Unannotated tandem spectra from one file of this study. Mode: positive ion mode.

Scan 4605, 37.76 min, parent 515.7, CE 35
498.2 100
497.2 36
506.7 31
499.4 23
257.2 18
516.0 18
505.8 18
500.2 18
503.7 17
471.9 12
441.9 12
507.7 12
175.0 12
501.1 11
453.0 11
471.1 11
455.2 11
440.9 10
331.0 10
425.9 10
342.7 10
458.4 9
242.0 9
487.5 9
451.9 8
341.2 8
444.0 8
330.1 8

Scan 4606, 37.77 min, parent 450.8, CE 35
441.5 100
435.6 25
433.2 10
438.2 9
323.0 8
432.0 8
407.1 8
365.1 7
451.0 6
322.0 6
383.3 6
424.7 4
434.2 4
365.9 4
442.3 4
228.2 4
406.1 4
272.2 4
385.5 4
435.0 3
408.1 3
391.0 3
436.4 3
430.2 3
387.2 3
357.1 3
363.9 3
410.1 3

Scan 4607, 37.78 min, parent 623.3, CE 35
605.5 100
614.7 67
565.0 58
606.6 57
604.6 56
597.2 51
551.0 45
611.3 42
558.4 42
613.7 39
580.1 36
581.2 32
549.9 27
344.2 23
557.4 22
552.1 18
509.1 18
548.8 17
532.7 17
554.8 16
562.4 16
495.2 16
595.2 16
496.0 16
578.9 16
512.6 15
530.6 15
610.1 15

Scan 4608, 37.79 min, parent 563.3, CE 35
553.8 100
554.6 52
545.0 22
329.3 20
501.8 19
542.3 18
472.1 16
477.0 14
430.0 13
395.6 12
545.8 12
501.2 12
519.1 8
471.5 7
378.2 7
453.0 7
469.1 6
502.8 6
302.8 6
405.7 6
427.0 5
490.9 5
447.4 5
489.1 5
317.3 5
550.8 5
446.5 4
490.0 4

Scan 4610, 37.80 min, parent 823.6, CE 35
811.8 100
705.4 45
454.7 24
433.9 20
555.7 19
749.6 19
706.6 18
671.6 17
654.5 17
758.4 17
805.7 16
750.6 16
477.9 15
477.2 15
512.2 13
714.7 13
468.3 12
655.6 11
627.6 11
275.3 11
503.0 10
489.4 9
268.2 9
636.6 9
803.6 9
525.3 8
637.5 7
707.5 7

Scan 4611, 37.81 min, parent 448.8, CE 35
439.3 100
440.0 47
433.2 42
389.2 38
389.9 23
341.3 22
433.9 16
387.2 16
381.2 14
409.4 12
408.5 11
431.0 11
363.3 9
383.4 9
326.0 9
367.8 9
387.9 9
404.9 8
430.2 8
403.4 7
361.4 7
272.2 6
381.9 6
404.3 5
375.8 4
377.2 4
405.9 4
379.0 3

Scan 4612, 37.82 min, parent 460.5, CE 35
345.3 100
443.2 81
451.7 80
450.8 74
442.2 69
417.0 48
448.4 47
389.7 39
416.1 37
441.5 37
432.0 36
444.4 31
445.4 29
392.8 29
405.1 27
393.7 26
331.8 26
418.3 25
386.9 24
340.6 23
396.8 22
387.9 22
402.0 22
434.8 22
449.3 22
401.0 21
367.5 20
373.2 20

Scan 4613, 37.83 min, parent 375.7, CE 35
248.0 100
331.9 89
366.1 71
330.9 66
358.1 64
349.4 61
249.0 51
319.1 49
357.1 46
376.0 35
302.0 33
247.0 32
119.0 31
304.0 31
333.0 29
316.0 28
264.9 26
348.2 26
347.4 22
314.1 22
366.7 22
369.2 21
329.9 20
317.1 20
308.1 19
334.0 19
307.0 19
217.9 18

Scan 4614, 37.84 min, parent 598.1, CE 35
588.6 100
579.8 98
539.3 75
555.0 60
597.8 53
505.4 49
534.6 49
589.2 45
525.7 44
582.7 42
535.8 34
554.1 33
487.1 30
504.0 29
589.9 27
583.9 26
541.1 26
472.3 24
470.8 24
580.7 24
590.6 23
571.0 23
523.2 22
413.2 22
537.9 21
475.2 20
551.6 20
571.9 19

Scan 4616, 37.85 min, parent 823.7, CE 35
812.0 100
705.7 57
805.9 42
811.3 31
749.4 26
555.5 24
454.5 23
654.4 23
477.6 22
434.1 21
670.7 19
706.6 19
750.6 18
655.5 17
758.3 16
468.3 16
671.5 14
275.1 14
644.7 13
628.1 13
584.1 12
688.1 12
581.3 11
707.6 11
636.5 11
672.2 11
268.1 10
489.4 10

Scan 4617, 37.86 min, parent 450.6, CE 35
441.2 100
435.1 35
441.9 17
323.0 14
432.1 12
364.8 11
322.0 9
405.7 7
435.9 7
272.3 5
433.0 5
383.1 5
228.1 5
410.1 4
406.9 4
385.4 4
363.0 3
438.3 3
442.9 3
377.7 3
387.9 3
376.8 3
386.6 3
388.8 3
395.1 3
424.3 3
365.9 3
411.2 3

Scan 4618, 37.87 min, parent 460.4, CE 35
345.3 100
442.3 85
443.3 78
416.0 70
450.9 61
446.1 53
444.9 52
451.9 46
417.0 38
448.4 30
393.0 30
331.9 29
401.2 28
418.0 26
386.9 26
396.3 26
385.8 25
432.0 25
415.2 24
440.0 24
460.5 23
432.9 23
341.0 23
379.1 23
404.9 22
403.0 22
399.9 19
395.2 19

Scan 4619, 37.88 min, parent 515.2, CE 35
498.3 100
497.1 81
505.6 34
175.0 28
506.3 25
503.3 24
470.8 23
257.2 23
471.8 22
515.0 22
457.6 21
456.4 19
507.0 18
242.0 17
455.2 17
470.0 17
387.4 17
454.4 17
440.5 16
442.4 16
451.1 13
425.0 12
271.1 12
487.4 12
453.2 11
472.6 11
274.2 10
400.2 10

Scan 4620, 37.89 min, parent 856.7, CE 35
838.7 100
812.6 66
454.3 35
839.6 32
385.2 18
472.3 18
367.2 18
296.1 17
549.3 17
567.4 16
436.2 14
813.7 12
272.2 10
571.5 7
288.2 7
339.3 6
368.4 6
585.4 6
794.6 6
372.4 6
268.2 6
286.1 6
672.6 5
255.1 5
654.6 5
455.4 5
357.3 4
682.5 3

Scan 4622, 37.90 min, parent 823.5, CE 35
812.0 100
811.3 67
705.5 64
749.5 55
706.5 43
433.8 38
806.1 33
275.2 30
805.3 28
757.9 26
654.6 26
671.1 23
627.6 22
714.6 21
477.3 20
454.4 19
478.1 18
512.2 18
434.5 17
759.4 14
390.3 13
268.1 13
599.2 13
655.4 12
750.6 12
502.8 11
758.5 11
707.4 11

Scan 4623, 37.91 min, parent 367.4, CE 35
323.0 100
239.9 87
240.8 63
349.1 57
356.4 49
340.7 49
338.9 47
357.9 46
352.8 36
323.9 35
297.2 32
322.3 28
350.2 25
358.7 23
342.7 22
295.0 20
340.0 20
276.8 19
257.8 19
311.8 18
311.1 18
324.7 16
325.7 16
309.3 15
359.4 15
278.9 14
361.6 13
234.9 13

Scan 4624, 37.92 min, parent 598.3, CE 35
589.8 100
580.0 89
539.3 80
555.1 74
534.1 71
505.6 67
586.4 62
588.9 62
580.9 57
511.4 56
529.2 50
525.8 49
512.8 48
522.0 47
578.4 46
530.3 45
554.2 44
541.3 44
582.8 42
476.0 42
507.1 41
577.5 41
571.9 41
572.9 40
524.8 39
553.2 37
542.3 36
449.2 33

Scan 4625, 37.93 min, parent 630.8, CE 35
621.1 100
566.0 44
622.0 38
613.0 30
615.6 29
612.2 27
570.1 26
586.4 20
574.4 19
571.0 19
541.5 19
567.4 19
555.5 18
558.6 18
587.2 17
611.4 17
618.2 16
559.8 15
630.5 14
553.0 14
563.9 13
511.3 12
509.7 12
569.0 10
515.2 10
433.6 10
521.9 10
506.0 9

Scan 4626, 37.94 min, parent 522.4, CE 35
512.8 100
513.6 74
504.6 70
504.0 60
462.1 55
477.6 53
507.1 51
478.7 48
458.1 41
459.0 41
448.8 39
493.6 38
505.3 38
449.9 36
453.4 31
448.0 30
508.1 28
460.0 28
395.0 26
481.4 26
503.3 25
450.9 25
432.0 23
522.2 22
496.7 22
466.7 22
461.0 22
465.8 21

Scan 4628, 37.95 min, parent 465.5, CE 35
456.5 100
453.9 61
455.9 51
337.0 39
447.1 38
448.1 38
288.2 29
421.8 27
420.9 26
450.9 21
375.9 19
465.8 19
453.1 19
403.4 18
404.9 18
392.9 17
354.6 16
420.0 16
423.9 16
202.0 15
445.0 15
393.9 15
216.1 15
450.0 15
409.9 14
407.0 14
397.6 14
446.2 13

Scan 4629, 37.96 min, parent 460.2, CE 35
345.2 100
451.0 81
445.1 73
443.2 66
442.2 59
416.0 53
460.1 48
447.5 34
417.1 28
415.2 28
404.9 25
451.8 22
448.2 21
388.2 20
392.9 20
446.4 20
387.1 20
385.8 20
432.9 19
419.0 19
417.9 18
433.9 18
332.1 18
341.0 18
453.5 17
424.1 16
275.0 16
391.5 15

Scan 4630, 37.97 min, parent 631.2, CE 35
575.5 100
622.0 91
612.8 82
460.3 79
621.2 77
555.1 56
345.4 48
353.1 47
558.4 37
618.7 31
617.5 27
574.9 24
537.0 24
440.2 21
274.3 21
613.6 18
611.2 18
616.9 17
502.5 17
570.6 17
571.8 16
562.4 15
503.9 15
557.3 15
258.2 14
566.8 13
508.8 13
516.4 13

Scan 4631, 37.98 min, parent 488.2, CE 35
470.0 100
444.2 79
354.0 70
479.0 67
416.9 65
399.0 59
487.9 56
445.0 56
442.9 53
479.9 44
471.2 36
416.2 36
472.4 33
424.2 32
476.7 32
352.1 30
478.0 29
462.4 27
320.6 22
459.8 22
475.9 21
302.9 21
414.4 19
361.0 19
461.1 18
428.3 18
446.0 18
425.6 18

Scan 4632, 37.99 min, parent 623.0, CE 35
604.6 100
613.9 86
606.5 81
605.7 74
609.2 42
611.0 40
580.0 37
549.1 37
558.6 32
583.6 27
535.0 26
553.4 26
531.2 24
514.2 22
607.7 22
617.1 21
547.0 21
344.3 21
532.2 20
559.6 20
578.7 20
235.2 19
550.3 19
567.6 18
555.5 18
581.2 18
560.3 17
564.4 17

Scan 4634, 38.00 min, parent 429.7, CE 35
420.1 100
385.3 5
288.3 4
367.2 3
185.1 3
286.2 2
272.3 2
386.4 1

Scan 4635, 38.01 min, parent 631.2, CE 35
575.4 100
460.4 86
555.1 54
621.5 40
345.4 37
613.2 36
537.1 34
353.2 31
502.5 30
557.2 23
274.3 21
440.3 20
558.4 17
618.8 15
240.0 12
325.2 11
422.2 9
614.3 9
612.4 9
616.0 9
617.4 9
622.4 6
552.6 6
588.1 6
570.6 6
433.7 6
371.2 5
567.9 5

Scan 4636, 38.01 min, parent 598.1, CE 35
588.8 100
553.9 75
579.4 65
587.1 62
585.7 56
580.1 53
581.2 53
583.0 53
540.5 51
597.8 50
584.5 42
507.7 40
554.8 39
525.8 38
533.7 36
523.8 34
539.3 31
551.8 30
486.1 29
557.1 28
572.6 26
535.0 25
520.0 24
489.9 22
470.4 21
537.2 21
544.9 21
488.7 20

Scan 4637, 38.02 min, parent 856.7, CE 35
838.7 100
812.7 58
454.3 32
839.6 25
296.1 18
367.2 18
385.3 18
567.4 18
472.4 17
436.3 13
549.3 12
272.2 12
813.6 8
571.5 8
268.2 8
794.7 7
339.2 6
286.1 6
654.5 5
585.4 5
368.3 5
672.5 5
288.2 5
255.2 5
812.1 5
372.3 4
357.3 4
341.2 4

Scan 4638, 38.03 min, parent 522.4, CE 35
513.0 100
504.2 88
505.1 60
458.0 45
464.0 44
479.1 41
503.5 40
448.7 39
513.9 39
510.2 38
477.9 35
447.8 34
493.7 31
450.9 28
395.0 26
481.0 25
450.0 24
462.1 24
432.9 22
509.2 22
412.6 21
466.9 20
462.9 20
461.3 19
511.9 19
406.6 19
414.5 19
460.1 18

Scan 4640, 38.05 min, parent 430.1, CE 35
420.6 100
421.5 6
412.3 4
386.4 3
385.3 3
288.3 3
185.0 3
367.2 2
289.2 2
286.2 2
368.2 2
272.2 1
411.7 1
273.2 1
287.2 1

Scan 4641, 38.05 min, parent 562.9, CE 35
554.2 100
542.0 56
553.4 37
544.8 24
329.2 20
472.0 18
476.8 17
395.7 14
545.6 11
430.1 10
551.0 8
519.2 7
302.8 7
548.5 7
363.8 7
473.0 5
489.3 5
490.1 5
552.4 5
450.3 4
471.1 4
498.2 4
469.6 4
445.3 4
500.0 4
499.2 4
447.7 3
405.7 3

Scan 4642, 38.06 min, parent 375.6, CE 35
248.0 100
332.0 97
365.9 84
375.7 83
358.0 65
316.1 62
330.9 62
249.1 52
357.3 49
349.5 47
366.7 45
264.9 37
300.4 35
302.9 34
119.0 33
311.9 30
330.0 30
218.0 29
346.9 28
302.0 28
347.9 27
304.0 27
306.8 26
333.8 25
314.2 24
246.9 23
335.9 23
318.9 22

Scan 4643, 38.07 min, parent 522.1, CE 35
504.0 100
512.7 83
513.5 64
448.9 53
478.0 51
464.3 46
432.0 41
503.3 37
505.2 37
510.1 36
506.4 34
457.7 34
447.9 31
507.2 30
495.2 27
449.8 27
479.0 27
392.8 27
395.0 27
480.8 26
511.0 26
459.0 26
430.3 25
462.2 25
450.8 24
465.6 23
451.8 23
466.8 21

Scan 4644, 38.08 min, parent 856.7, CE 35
838.7 100
812.6 70
454.3 39
839.6 37
367.2 21
472.4 20
296.1 19
385.2 19
567.3 18
549.3 18
436.2 14
272.2 11
813.6 9
794.6 9
571.5 8
585.4 7
339.2 7
372.3 7
368.3 7
255.1 6
286.1 6
672.6 5
654.5 5
288.3 4
268.1 4
357.2 4
455.5 4
682.5 4

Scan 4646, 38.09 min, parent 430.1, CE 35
421.0 100
420.3 75
412.1 10
385.4 5
185.0 5
386.3 5
288.2 4
368.2 3
367.1 3
289.4 3
286.1 3
272.1 3
387.4 2
186.0 2
422.0 2
287.2 1
273.3 1
422.8 1

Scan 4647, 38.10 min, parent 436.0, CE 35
426.9 100
417.1 11
418.1 8
345.8 8
300.4 5
429.4 5
199.1 5
393.9 5
436.2 5
350.5 5
371.6 5
364.0 4
420.8 4
392.0 4
320.2 4
392.9 4
332.0 3
353.2 3
428.1 3
367.9 3
409.7 3
272.1 3
419.0 3
375.8 2
308.1 2
421.6 2
424.6 2
289.7 2

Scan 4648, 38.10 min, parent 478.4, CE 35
461.3 100
468.8 86
463.5 84
433.6 80
460.3 78
466.4 64
469.6 54
458.5 51
407.1 46
417.6 43
405.9 42
435.1 39
462.4 38
413.9 37
404.9 35
434.4 35
478.7 35
467.2 31
422.6 31
420.8 28
436.2 28
439.1 26
414.9 26
409.6 26
388.0 26
452.8 26
459.6 24
342.2 23

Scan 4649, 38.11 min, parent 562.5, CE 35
554.1 100
553.5 73
541.7 51
544.8 34
552.8 29
543.8 15
472.0 13
545.5 12
329.4 10
550.1 10
498.8 10
521.0 9
434.9 8
519.1 8
476.9 8
518.1 7
498.0 7
471.1 6
469.6 6
501.9 6
473.1 6
395.8 5
445.9 5
413.3 5
562.5 5
489.2 5
377.2 5
490.1 5

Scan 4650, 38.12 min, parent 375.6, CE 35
247.9 100
366.2 94
331.9 81
357.0 78
358.0 75
331.1 67
249.0 65
330.2 56
363.8 50
217.9 50
118.9 50
375.9 48
347.8 47
315.9 42
246.9 41
264.9 37
349.7 36
313.9 35
303.9 34
302.0 32
318.8 31
317.8 31
319.9 29
367.3 27
359.2 26
369.5 24
351.7 24
361.4 23

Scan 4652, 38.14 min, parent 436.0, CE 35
426.8 100
417.2 4
199.1 4
272.2 3
391.2 3
345.7 3
435.8 3
418.1 3
363.1 2
300.3 2
392.9 2
371.3 2
353.2 2
427.5 2
347.8 2
367.5 2
170.9 1
376.1 1
421.1 1
341.8 1
355.1 1
226.1 1
209.5 1
377.1 1
349.2 1
332.0 1
346.8 1

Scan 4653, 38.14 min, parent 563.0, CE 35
553.8 100
541.9 39
329.2 15
476.9 15
472.0 13
554.6 12
545.0 11
395.9 10
544.4 9
545.7 9
430.1 5
550.3 5
519.0 5
551.1 4
549.0 4
489.5 4
302.7 4
500.1 4
473.2 4
445.2 4
498.2 3
501.2 3
518.2 3
480.6 3
502.0 3
490.2 3
363.9 3
547.9 3

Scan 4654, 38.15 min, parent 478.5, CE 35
461.2 100
469.9 87
469.1 79
460.0 78
463.4 74
434.1 70
466.1 53
466.8 35
404.9 35
405.8 32
436.1 32
458.0 32
420.2 30
434.9 29
419.0 29
478.8 28
407.0 27
422.3 25
450.1 24
414.1 23
400.9 22
410.7 21
418.1 21
361.1 20
368.8 19
465.0 19
472.5 18
471.1 18

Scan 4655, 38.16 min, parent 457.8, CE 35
288.3 100
448.6 40
442.6 23
440.2 19
289.2 17
439.1 12
186.1 10
398.4 10
445.4 8
446.1 7
329.4 7
399.5 7
285.2 7
457.8 6
449.5 6
365.6 6
175.0 5
412.7 5
267.2 5
325.3 4
441.3 4
371.3 4
413.7 4
240.1 4
330.4 4
382.4 3
414.7 3
385.0 3

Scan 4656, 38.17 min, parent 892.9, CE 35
875.2 100
874.4 75
826.8 39
828.9 35
827.7 33
816.1 32
831.0 31
830.0 27
800.0 26
880.0 25
824.7 25
509.2 20
807.2 19
766.1 18
832.4 17
741.9 17
849.5 17
802.5 16
749.6 16
477.1 16
822.3 16
878.8 15
704.2 15
727.3 15
557.6 14
883.5 14
773.7 14
750.3 13

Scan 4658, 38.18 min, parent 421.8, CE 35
412.8 100
353.2 3
327.8 3
272.1 2
336.7 2
171.0 1

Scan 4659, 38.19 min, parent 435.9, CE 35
426.9 100
417.1 29
418.2 17
345.9 17
391.2 12
435.8 12
392.0 11
392.9 10
429.3 10
395.3 9
331.7 8
424.3 8
320.1 8
374.9 7
377.0 7
393.8 6
409.9 6
309.0 5
352.8 5
375.9 5
307.0 5
433.8 5
350.6 5
415.7 5
294.1 4
363.1 4
363.9 4
421.0 4

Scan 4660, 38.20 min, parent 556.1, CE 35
441.0 100
317.2 95
204.0 93
538.3 73
445.4 72
547.5 64
546.7 60
539.0 48
491.2 20
345.2 17
318.2 14
484.1 13
231.2 13
446.4 12
327.3 12
328.2 11
186.1 11
483.2 11
400.2 10
473.2 9
427.4 9
205.2 8
428.4 8
492.1 8
501.4 7
498.3 7
544.7 7
536.8 7

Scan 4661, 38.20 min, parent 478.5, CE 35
461.2 100
469.4 89
460.2 86
463.3 67
435.0 57
478.7 56
433.9 50
406.8 49
466.3 48
405.1 47
408.8 46
436.1 45
404.1 43
462.6 42
422.7 42
468.8 32
420.7 31
464.1 31
363.7 30
395.0 30
468.2 30
467.1 27
416.0 26
414.9 26
412.2 25
406.1 25
417.0 25
418.0 23

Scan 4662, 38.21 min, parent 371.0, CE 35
370.8 100
353.2 92
362.2 86
327.1 72
360.9 71
244.9 63
352.3 46
326.3 44
344.7 43
243.9 36
300.2 33
356.2 31
330.4 30
328.1 30
315.0 27
350.8 27
297.2 25
242.8 25
307.1 24
333.2 23
346.1 23
365.0 23
368.9 22
354.2 21
324.9 21
343.8 20
314.0 18
309.2 18

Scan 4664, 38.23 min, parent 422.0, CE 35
413.0 100
327.9 3
353.1 3
336.9 2
272.1 2
171.0 1
404.2 1

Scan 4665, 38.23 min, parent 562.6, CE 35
554.1 100
553.3 79
541.6 32
545.1 29
544.2 18
472.0 16
476.9 15
329.3 13
498.0 10
490.0 8
447.2 7
562.2 7
517.5 6
471.2 6
445.5 6
505.0 6
489.1 6
519.2 6
395.8 5
518.5 5
546.2 5
428.2 5
521.0 5
550.2 5
499.1 5
429.2 4
302.7 4
469.8 4
